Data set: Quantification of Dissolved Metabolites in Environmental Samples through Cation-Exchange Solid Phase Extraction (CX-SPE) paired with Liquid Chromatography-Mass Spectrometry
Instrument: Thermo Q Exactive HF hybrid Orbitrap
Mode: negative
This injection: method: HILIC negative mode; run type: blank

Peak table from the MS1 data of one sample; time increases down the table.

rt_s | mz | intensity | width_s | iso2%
559 | 125.899 | 7.6e4 | 123 | -
560 | 123.901 | 2.3e5 | 226 | -
560 | 94.963 | 4.5e4 | 8 | -
561 | 208.042 | 4.1e4 | 12 | -
561 | 112.039 | 4.0e4 | 45 | -
562 | 66.009 | 1.5e5 | 5 | -
562 | 69.008 | 5.9e4 | 33 | -
562 | 233.154 | 3.7e4 | 26 | -
562 | 173.035 | 3.5e4 | 57 | -
562 | 84.044 | 3.5e4 | 8 | -
563 | 135.029 | 6.1e4 | 8 | -
564 | 167.053 | 1.2e5 | 6 | -
564 | 110.975 | 9.6e4 | 8 | -
564 | 132.029 | 6.3e4 | 12 | -
564 | 166.014 | 4.6e4 | 17 | -
564 | 158.046 | 3.7e4 | 17 | -
565 | 94.962 | 4.7e4 | 42 | -
565 | 82.960 | 4.0e4 | 16 | -
566 | 166.022 | 6.0e4 | 59 | -
566 | 215.010 | 3.8e4 | 48 | -
567 | 61.027 | 5.4e4 | 18 | -
568 | 136.051 | 2.1e5 | 7 | -
568 | 112.998 | 7.5e4 | 30 | -
568 | 212.130 | 5.5e4 | 9 | -
569 | 99.044 | 6.3e4 | 20 | -
569 | 108.995 | 4.1e4 | 89 | -
570 | 143.034 | 2.0e5 | 13 | -
570 | 167.053 | 1.2e5 | 27 | -
570 | 61.027 | 5.6e4 | 8 | -
571 | 135.044 | 6.6e4 | 18 | -
571 | 157.086 | 3.5e4 | 29 | -
572 | 366.035 | 3.7e4 | 5 | -
572 | 237.089 | 3.4e4 | 9 | -
573 | 156.066 | 4.4e4 | 23 | -
574 | 179.034 | 1.1e5 | 12 | -
574 | 417.976 | 4.2e4 | 14 | -
574 | 224.093 | 3.9e4 | 52 | -
574 | 174.067 | 3.8e4 | 20 | -
574 | 140.046 | 3.4e4 | 9 | -
575 | 140.071 | 1.8e5 | 210 | -
575 | 141.000 | 1.2e5 | 22 | -
575 | 61.002 | 1.1e5 | 10 | -
575 | 207.050 | 5.2e4 | 23 | -
575 | 198.954 | 4.5e4 | 48 | -
577 | 61.005 | 4.1e4 | 8 | -
577 | 61.009 | 3.5e4 | 10 | -
578 | 171.102 | 4.2e4 | 41 | -
578 | 146.054 | 3.8e4 | 10 | -
578 | 127.896 | 3.6e4 | 45 | -
579 | 144.056 | 1.3e5 | 6 | -
579 | 61.017 | 7.2e4 | 25 | -
579 | 211.277 | 6.1e4 | 50 | -
579 | 116.034 | 4.1e4 | 18 | -
579 | 234.932 | 3.9e4 | 8 | -
579 | 259.936 | 3.9e4 | 13 | -
580 | 61.027 | 6.7e4 | 11 | -
580 | 136.936 | 6.1e4 | 30 | -
580 | 107.037 | 4.0e4 | 18 | -
582 | 212.019 | 6.4e4 | 70 | -
582 | 227.138 | 5.2e4 | 46 | -
582 | 395.090 | 4.3e4 | 26 | -
583 | 212.132 | 6.5e4 | 39 | -
583 | 61.036 | 6.5e4 | 90 | -
583 | 233.155 | 3.8e4 | 20 | -
584 | 537.213 | 4.6e4 | 81 | -
584 | 158.126 | 3.8e4 | 7 | -
587 | 216.992 | 6.7e4 | 8 | -
587 | 118.013 | 5.7e4 | 10 | -
588 | 126.904 | 3.7e4 | 16 | -
589 | 61.027 | 6.4e4 | 9 | -
589 | 94.996 | 4.8e4 | 49 | -
589 | 207.050 | 4.6e4 | 21 | -
589 | 172.000 | 3.8e4 | 14 | -
590 | 114.935 | 1.6e5 | 11 | -
592 | 285.271 | 3.6e4 | 7 | -
593 | 87.019 | 9.3e4 | 20 | -
593 | 113.060 | 5.0e4 | 10 | -
593 | 69.008 | 4.9e4 | 4 | -
594 | 76.987 | 4.7e4 | 12 | -
595 | 167.053 | 9.2e4 | 7 | -
595 | 215.033 | 4.3e4 | 10 | -
596 | 257.939 | 1.4e5 | 9 | -
596 | 259.936 | 4.6e4 | 8 | -
596 | 473.283 | 4.2e4 | 12 | -
596 | 417.976 | 4.0e4 | 16 | -
596 | 119.034 | 3.7e4 | 19 | -
596 | 173.035 | 3.6e4 | 29 | -
596 | 364.890 | 3.5e4 | 22 | -
596 | 91.039 | 3.5e4 | 27 | -
599 | 200.094 | 2.5e5 | 4 | -
599 | 162.067 | 2.4e5 | 4 | -
599 | 189.077 | 2.3e5 | 39 | -
599 | 198.078 | 2.2e5 | 4 | -
599 | 202.073 | 2.2e5 | 4 | -
599 | 146.071 | 2.1e5 | 4 | -
599 | 138.066 | 2.0e5 | 20 | -
599 | 184.062 | 1.8e5 | 38 | -
599 | 172.062 | 1.8e5 | 4 | -
599 | 160.062 | 1.8e5 | 6 | -
599 | 216.089 | 1.8e5 | 4 | -
599 | 144.056 | 1.7e5 | 4 | -
599 | 72.992 | 1.6e5 | 8 | -
599 | 134.071 | 1.6e5 | 8 | -
599 | 199.007 | 1.5e5 | 6 | -
599 | 108.056 | 1.5e5 | 29 | -
599 | 113.035 | 1.4e5 | 29 | -
599 | 119.024 | 1.3e5 | 20 | -
599 | 125.035 | 1.3e5 | 29 | -
599 | 225.089 | 1.3e5 | 10 | -
599 | 84.019 | 1.3e5 | 4 | -
599 | 96.008 | 1.3e5 | 44 | -
599 | 191.093 | 1.3e5 | 4 | -
599 | 156.996 | 1.2e5 | 4 | -
599 | 185.083 | 1.2e5 | 9 | -
599 | 228.089 | 1.2e5 | 4 | -
599 | 201.077 | 1.2e5 | 40 | -
599 | 133.040 | 1.1e5 | 25 | -
599 | 165.077 | 1.1e5 | 10 | -
599 | 204.089 | 1.1e5 | 4 | -
599 | 88.003 | 1.1e5 | 4 | -
599 | 151.062 | 1.1e5 | 8 | -
599 | 158.046 | 1.1e5 | 4 | -
599 | 191.057 | 1.0e5 | 8 | -
599 | 174.078 | 1.0e5 | 4 | -
599 | 88.987 | 1.0e5 | 4 | -
599 | 230.105 | 9.9e4 | 10 | -
599 | 210.078 | 9.9e4 | 28 | -
599 | 346.872 | 9.8e4 | 21 | -
599 | 158.072 | 9.6e4 | 7 | -
599 | 94.040 | 9.5e4 | 9 | -
599 | 193.073 | 9.4e4 | 4 | -
599 | 127.050 | 9.3e4 | 40 | -
599 | 154.061 | 8.9e4 | 11 | -
599 | 188.093 | 8.6e4 | 5 | -
599 | 99.055 | 8.6e4 | 6 | -
599 | 174.067 | 8.4e4 | 4 | -
599 | 239.105 | 7.8e4 | 19 | -
599 | 348.870 | 7.7e4 | 28 | -
599 | 110.024 | 7.6e4 | 23 | -
599 | 243.100 | 7.5e4 | 13 | -
599 | 224.093 | 7.1e4 | 22 | -
599 | 155.045 | 7.0e4 | 17 | -
599 | 126.030 | 6.9e4 | 6 | -
599 | 158.035 | 6.9e4 | 14 | -
599 | 176.057 | 6.7e4 | 15 | -
599 | 211.073 | 6.6e4 | 15 | -
599 | 153.030 | 6.6e4 | 7 | -
599 | 229.084 | 6.5e4 | 23 | -
599 | 199.073 | 6.4e4 | 12 | -
599 | 155.035 | 6.3e4 | 6 | -
599 | 201.089 | 5.9e4 | 17 | -
599 | 115.050 | 5.6e4 | 10 | -
599 | 95.060 | 5.4e4 | 20 | -
599 | 151.051 | 5.4e4 | 36 | -
599 | 141.066 | 5.0e4 | 17 | -
599 | 149.035 | 4.8e4 | 8 | -
599 | 112.039 | 4.6e4 | 8 | -
599 | 203.056 | 4.6e4 | 40 | -
599 | 185.045 | 4.5e4 | 43 | -
599 | 135.970 | 4.3e4 | 7 | -
599 | 100.960 | 4.1e4 | 18 | -
599 | 210.008 | 3.8e4 | 7 | -
599 | 126.019 | 3.6e4 | 11 | -
599 | 187.073 | 3.4e4 | 8 | -
599 | 145.983 | 3.3e4 | 15 | -
600 | 61.005 | 5.2e4 | 25 | -
600 | 176.082 | 5.1e4 | 54 | -
600 | 215.010 | 3.9e4 | 61 | -
600 | 199.098 | 3.9e4 | 25 | -
600 | 215.068 | 3.4e4 | 20 | -
601 | 96.969 | 1.1e5 | 97 | -
601 | 61.027 | 6.5e4 | 13 | -
602 | 61.001 | 2.1e5 | 11 | -
602 | 74.961 | 3.4e4 | 19 | -
603 | 132.867 | 8.0e4 | 50 | -
603 | 184.108 | 3.4e4 | 4 | -
604 | 114.935 | 1.4e5 | 20 | -
605 | 61.027 | 6.9e4 | 5 | -
605 | 95.984 | 5.2e4 | 17 | -
605 | 251.995 | 3.6e4 | 7 | -
607 | 173.082 | 2.3e5 | 19 | -
607 | 80.916 | 4.1e4 | 13 | -
607 | 82.960 | 3.9e4 | 25 | -
607 | 132.029 | 3.5e4 | 26 | -
607 | 126.030 | 4.1e4 | 30 | -
608 | 180.077 | 3.9e4 | 17 | -
610 | 214.081 | 1.9e5 | 21 | -
610 | 144.056 | 1.5e5 | 24 | -
610 | 102.055 | 1.1e5 | 140 | -
610 | 89.013 | 7.1e4 | 41 | -
610 | 156.056 | 6.5e4 | 53 | -
610 | 242.104 | 4.1e4 | 30 | -
611 | 107.024 | 2.2e5 | 28 | -
611 | 93.008 | 1.6e5 | 9 | -
611 | 111.019 | 1.4e5 | 29 | -
611 | 150.030 | 8.1e4 | 21 | -
611 | 119.060 | 7.5e4 | 24 | -
611 | 94.004 | 7.1e4 | 8 | -
611 | 61.017 | 6.8e4 | 13 | -
611 | 227.105 | 5.7e4 | 18 | -
611 | 115.014 | 4.1e4 | 24 | -
611 | 94.740 | 3.5e4 | 51 | -
612 | 135.067 | 1.6e5 | 10 | -
612 | 160.051 | 1.1e5 | 35 | -
612 | 167.053 | 1.0e5 | 36 | -
612 | 152.046 | 9.1e4 | 31 | -
612 | 140.046 | 8.4e4 | 11 | -
612 | 164.046 | 7.9e4 | 33 | -
612 | 203.093 | 7.8e4 | 26 | -
612 | 172.051 | 4.9e4 | 5 | -
612 | 94.963 | 4.9e4 | 15 | -
612 | 166.014 | 4.8e4 | 19 | -
612 | 159.030 | 4.8e4 | 15 | -
612 | 112.014 | 4.1e4 | 31 | -
612 | 61.005 | 3.9e4 | 14 | -
612 | 141.030 | 3.7e4 | 27 | -
612 | 366.036 | 3.6e4 | 13 | -
612 | 219.088 | 3.5e4 | 7 | -
613 | 146.024 | 7.2e4 | 29 | -
613 | 61.027 | 6.4e4 | 13 | -
613 | 78.973 | 4.9e4 | 200 | -
613 | 237.089 | 4.9e4 | 51 | -
613 | 207.030 | 4.7e4 | 5 | -
613 | 145.983 | 3.9e4 | 32 | -
613 | 93.045 | 3.8e4 | 19 | -
614 | 141.000 | 1.1e5 | 39 | -
614 | 98.035 | 6.4e4 | 38 | -
614 | 113.023 | 3.7e4 | 51 | -
615 | 129.035 | 4.1e4 | 10 | -
616 | 198.954 | 4.9e4 | 16 | -
616 | 213.010 | 4.6e4 | 13 | -
618 | 227.136 | 5.0e4 | 59 | -
619 | 179.997 | 6.8e4 | 9 | -
619 | 127.025 | 6.5e4 | 11 | -
619 | 201.015 | 4.0e4 | 9 | -
620 | 138.019 | 1.2e5 | 61 | -
620 | 190.073 | 1.1e5 | 51 | -
620 | 177.981 | 1.1e5 | 13 | -
620 | 130.027 | 8.9e4 | 12 | -
620 | 339.121 | 5.0e4 | 11 | -
620 | 84.027 | 4.9e4 | 36 | -
620 | 115.029 | 4.6e4 | 30 | -
620 | 139.062 | 3.6e4 | 7 | -
620 | 93.017 | 3.4e4 | 37 | -
622 | 76.003 | 7.9e4 | 18 | -
622 | 76.987 | 6.4e4 | 17 | -
622 | 88.987 | 4.4e4 | 13 | -
623 | 313.931 | 6.9e4 | 32 | -
623 | 219.175 | 5.4e4 | 83 | -
623 | 268.902 | 4.8e4 | 44 | -
623 | 122.071 | 4.7e4 | 37 | -
623 | 141.066 | 3.7e4 | 13 | -
624 | 196.064 | 6.9e4 | 31 | -
624 | 156.951 | 3.7e4 | 22 | -
624 | 95.024 | 2.5e5 | 50 | -
624 | 108.019 | 2.3e5 | 10 | -
624 | 65.997 | 2.1e5 | 19 | -
624 | 177.078 | 1.9e5 | 34 | -
624 | 138.066 | 1.9e5 | 21 | -
624 | 96.056 | 1.6e5 | 21 | -
624 | 187.062 | 1.6e5 | 52 | -
624 | 149.046 | 1.5e5 | 15 | -
624 | 125.035 | 1.5e5 | 7 | -
624 | 173.046 | 1.2e5 | 126 | -
624 | 135.055 | 1.1e5 | 13 | -
624 | 67.029 | 1.1e5 | 50 | -
624 | 162.078 | 1.0e5 | 12 | -
624 | 161.083 | 1.0e5 | 26 | -
624 | 104.024 | 9.8e4 | 10 | -
624 | 139.050 | 8.6e4 | 10 | -
624 | 120.019 | 8.3e4 | 58 | -
624 | 69.008 | 8.0e4 | 32 | -
624 | 79.029 | 7.2e4 | 15 | -
624 | 183.067 | 7.1e4 | 14 | -
624 | 148.062 | 7.0e4 | 10 | -
624 | 117.020 | 6.4e4 | 9 | -
624 | 200.057 | 6.0e4 | 27 | -
624 | 100.003 | 5.8e4 | 31 | -
624 | 135.019 | 5.0e4 | 6 | -
624 | 132.019 | 4.8e4 | 26 | -
624 | 170.046 | 4.7e4 | 7 | -
624 | 123.067 | 4.4e4 | 23 | -
624 | 119.035 | 4.4e4 | 11 | -
624 | 180.077 | 4.3e4 | 13 | -
624 | 132.039 | 4.3e4 | 8 | -
624 | 259.936 | 4.2e4 | 41 | -
624 | 117.045 | 4.1e4 | 47 | -
624 | 241.085 | 3.9e4 | 27 | -
624 | 258.921 | 3.9e4 | 18 | -
624 | 176.046 | 3.7e4 | 14 | -
624 | 149.054 | 3.3e4 | 21 | -
625 | 61.027 | 6.1e4 | 34 | -
625 | 219.088 | 3.5e4 | 9 | -
626 | 221.024 | 1.6e5 | 9 | -
626 | 114.935 | 1.4e5 | 9 | -
627 | 199.062 | 3.6e4 | 29 | -
628 | 181.071 | 7.7e4 | 10 | -
628 | 156.066 | 3.5e4 | 12 | -
629 | 121.040 | 1.4e5 | 9 | -
629 | 138.030 | 7.5e4 | 15 | -
629 | 146.054 | 6.4e4 | 10 | -
629 | 84.044 | 3.8e4 | 18 | -
630 | 61.027 | 6.1e4 | 14 | -
630 | 84.990 | 4.3e4 | 34 | -
632 | 312.012 | 1.4e5 | 170 | -
632 | 114.935 | 1.3e5 | 7 | -
635 | 223.003 | 5.7e4 | 10 | -
635 | 94.962 | 5.3e4 | 43 | -
635 | 61.010 | 4.2e4 | 8 | -
635 | 160.949 | 4.0e4 | 11 | -
636 | 138.981 | 5.2e4 | 10 | -
637 | 165.040 | 8.3e4 | 75 | -
637 | 94.997 | 5.1e4 | 12 | -
638 | 74.961 | 4.2e4 | 29 | -
639 | 61.017 | 6.6e4 | 24 | -
640 | 155.035 | 3.6e4 | 4 | -
641 | 364.890 | 3.7e4 | 40 | -
642 | 151.051 | 4.4e4 | 10 | -
643 | 141.000 | 1.2e5 | 35 | -
643 | 159.030 | 4.2e4 | 13 | -
645 | 116.024 | 1.5e5 | 4 | -
645 | 104.024 | 7.6e4 | 19 | -
645 | 227.136 | 4.8e4 | 5 | -
645 | 170.046 | 4.1e4 | 35 | -
645 | 180.077 | 3.9e4 | 10 | -
645 | 215.093 | 3.5e4 | 35 | -
646 | 61.027 | 5.4e4 | 13 | -
647 | 114.935 | 1.3e5 | 19 | -
647 | 115.050 | 3.5e4 | 16 | -
647 | 156.066 | 3.5e4 | 10 | -
651 | 76.003 | 4.6e4 | 22 | -
651 | 88.039 | 3.9e4 | 27 | -
652 | 259.936 | 4.6e4 | 7 | -
652 | 94.004 | 3.4e4 | 9 | -
653 | 94.029 | 1.3e5 | 114 | -
653 | 134.071 | 1.3e5 | 4 | -
653 | 141.000 | 1.2e5 | 11 | -
653 | 174.067 | 5.4e4 | 5 | -
653 | 76.987 | 4.5e4 | 17 | -
653 | 176.082 | 4.2e4 | 6 | -
653 | 117.045 | 4.1e4 | 4 | -
654 | 297.153 | 4.0e4 | 41 | -
655 | 143.034 | 1.3e5 | 12 | -
655 | 99.044 | 6.1e4 | 10 | -
655 | 211.036 | 3.6e4 | 11 | -
657 | 61.006 | 4.4e4 | 15 | -
657 | 74.961 | 4.1e4 | 39 | -
658 | 78.966 | 2.2e5 | 192 | -
658 | 199.007 | 5.7e4 | 16 | -
658 | 227.093 | 3.9e4 | 41 | -
659 | 138.019 | 1.7e5 | 103 | -
659 | 227.105 | 3.5e4 | 20 | -
661 | 205.072 | 4.7e4 | 22 | -
661 | 215.082 | 3.4e4 | 17 | -
662 | 234.922 | 1.1e5 | 72 | -
662 | 196.064 | 6.1e4 | 19 | -
663 | 90.009 | 1.6e5 | 9 | -
663 | 210.078 | 8.4e4 | 13 | -
663 | 89.013 | 6.4e4 | 18 | -
663 | 207.992 | 5.6e4 | 13 | -
663 | 159.030 | 5.0e4 | 28 | -
663 | 142.040 | 4.9e4 | 12 | -
663 | 164.035 | 4.6e4 | 13 | -
663 | 115.029 | 4.5e4 | 14 | -
663 | 176.082 | 4.1e4 | 17 | -
663 | 158.035 | 4.0e4 | 7 | -
663 | 215.033 | 3.5e4 | 20 | -
663 | 162.030 | 3.3e4 | 23 | -
664 | 233.924 | 1.4e5 | 140 | -
664 | 229.018 | 1.3e5 | 9 | -
664 | 114.004 | 1.2e5 | 7 | -
664 | 200.986 | 9.1e4 | 17 | -
664 | 193.073 | 3.5e4 | 12 | -
665 | 172.062 | 1.2e5 | 18 | -
665 | 188.057 | 5.5e4 | 15 | -
665 | 76.003 | 4.8e4 | 4 | -
665 | 242.105 | 4.8e4 | 18 | -
665 | 227.136 | 4.7e4 | 26 | -
665 | 115.014 | 3.5e4 | 18 | -
666 | 191.989 | 4.7e4 | 8 | -
666 | 92.032 | 4.2e4 | 31 | -
667 | 230.105 | 6.2e4 | 12 | -
667 | 237.090 | 5.1e4 | 12 | -
667 | 169.052 | 4.9e4 | 18 | -
667 | 115.050 | 4.2e4 | 47 | -
667 | 176.046 | 4.0e4 | 10 | -
667 | 240.089 | 4.0e4 | 7 | -
667 | 268.925 | 3.9e4 | 18 | -
667 | 188.094 | 3.9e4 | 14 | -
667 | 203.489 | 3.5e4 | 5 | -
667 | 116.034 | 3.5e4 | 11 | -
668 | 313.932 | 7.2e4 | 33 | -
668 | 116.958 | 5.5e4 | 73 | -
668 | 227.133 | 4.9e4 | 13 | -
668 | 114.935 | 1.3e5 | 13 | -
668 | 96.987 | 4.0e4 | 10 | -
669 | 134.972 | 6.8e4 | 81 | -
669 | 215.056 | 4.4e4 | 23 | -
669 | 560.876 | 3.8e4 | 38 | -
670 | 96.984 | 2.4e5 | 429 | -
